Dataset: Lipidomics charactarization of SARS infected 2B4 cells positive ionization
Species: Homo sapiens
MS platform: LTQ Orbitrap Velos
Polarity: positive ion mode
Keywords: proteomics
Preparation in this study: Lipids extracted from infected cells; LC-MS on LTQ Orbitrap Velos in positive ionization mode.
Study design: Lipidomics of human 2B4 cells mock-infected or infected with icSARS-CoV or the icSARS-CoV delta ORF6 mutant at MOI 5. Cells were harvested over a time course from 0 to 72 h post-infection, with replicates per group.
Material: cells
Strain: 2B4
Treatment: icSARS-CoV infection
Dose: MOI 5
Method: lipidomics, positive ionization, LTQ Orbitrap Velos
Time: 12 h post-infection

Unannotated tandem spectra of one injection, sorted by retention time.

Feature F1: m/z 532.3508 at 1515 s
M/Z:
515.371,514.353,513.368,497.358,486.481,477.161,476.254,475.267,474.336,473.219,472.403,420.285,419.272,418.321,412.211,391.252,291.155
RelativeIntensity:
18,21,5,5,5,5,100,26,16,2,2,6,3,2,2,4,3

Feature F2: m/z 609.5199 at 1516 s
M/Z:
592.336,591.434,574.292,573.413,553.381,369.255,367.334,355.129,353.376,322.149,321.203,311.176,293.201,285.185,281.209,265.225,263.225,239.142,225.168,221.152,213.149,211.082,199.132,183.091,171.104,169.098,155.079,141.078
RelativeIntensity:
35,45,22,25,25,21,14,29,5,8,12,11,17,6,100,7,20,11,42,6,6,6,6,8,6,19,14,12

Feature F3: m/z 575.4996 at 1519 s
M/Z:
575.495,558.424,557.401,539.374,519.361,516.345,515.392,501.447,341.273,339.263,321.268,319.230,313.245,311.206,293.215,265.211,263.185,247.247,245.174,239.145,237.183,235.201,219.153,175.100,163.103,149.089,135.058,121.113
RelativeIntensity:
100,6,24,7,9,32,3,11,12,20,9,22,73,4,4,23,17,5,9,12,18,3,5,4,5,6,6,3

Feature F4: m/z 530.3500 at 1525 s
M/Z:
513.336,512.505,511.435,485.337,475.287,474.303,473.293,457.330,417.278,404.230,389.263,271.337,270.240
RelativeIntensity:
100,17,6,4,9,66,35,3,2,3,45,2,4

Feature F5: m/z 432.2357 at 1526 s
M/Z:
415.201,414.292,413.409,388.212,386.433,377.225,376.254,375.290,362.208,361.108,358.294,355.313,343.995,343.116,342.053,322.853,321.824,320.898,319.942,318.660,317.325,312.255,311.233,306.236,299.360,298.270,289.304,171.075
RelativeIntensity:
92,45,8,5,6,18,58,32,3,6,5,4,9,4,4,26,5,34,4,4,4,4,100,4,6,4,6,4

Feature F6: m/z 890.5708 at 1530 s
M/Z:
881.965,873.581,872.636,861.588,856.773,855.679,854.692,847.579,846.698,834.583,818.534,817.516,799.556,761.455,705.577,649.514,637.466,631.611,630.610,629.576,628.586,609.625,566.639,548.589,506.308,505.231,287.001,283.047
RelativeIntensity:
8,21,100,11,5,13,9,5,7,27,5,9,10,13,25,9,5,38,12,6,9,33,6,14,21,22,14,13

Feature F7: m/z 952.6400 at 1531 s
M/Z:
935.660,934.566,917.593,899.612,879.537,878.676,861.591,860.675,843.585,823.496,822.610,821.602,805.549,804.578,767.392,766.459,765.622,749.539,748.504,711.338,710.368,693.383,692.462,601.350
RelativeIntensity:
7,5,18,3,10,4,11,4,3,100,43,4,32,8,65,35,6,10,6,19,13,2,4,2

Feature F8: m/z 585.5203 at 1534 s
M/Z:
567.404,529.313,515.347,395.355,353.302,343.228,299.253,298.160,297.136,287.199,281.219,271.203,269.191,263.249,241.114,225.159,213.112,203.124,201.102,199.117,187.097,185.077,171.063,169.082,159.063,157.055,155.074,131.050
RelativeIntensity:
10,10,5,5,12,6,16,30,28,19,25,13,100,5,7,10,6,29,6,7,5,7,10,5,5,8,5,6

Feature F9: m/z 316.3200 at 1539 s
M/Z:
316.317,298.279,297.280,296.290,270.202,260.235,106.112
RelativeIntensity:
100,59,16,4,10,2,5

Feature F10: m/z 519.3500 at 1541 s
M/Z:
519.352,501.341,483.378,463.286,462.282,445.275,444.271,443.268,437.279,419.231,407.223,406.220,405.214,389.212,388.209,387.206,333.151,332.147,331.144
RelativeIntensity:
33,4,5,59,17,75,29,7,2,4,36,24,4,100,75,20,14,15,8

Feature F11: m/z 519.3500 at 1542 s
M/Z:
501.367,500.362,463.855,463.254,462.324,461.389,445.316,444.304,443.302,406.258,388.236
RelativeIntensity:
4,7,2,51,100,15,7,13,2,5,3

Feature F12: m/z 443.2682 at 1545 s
M/Z:
425.326,388.202,387.214,386.323,331.183,298.310
RelativeIntensity:
6,3,100,3,3,5
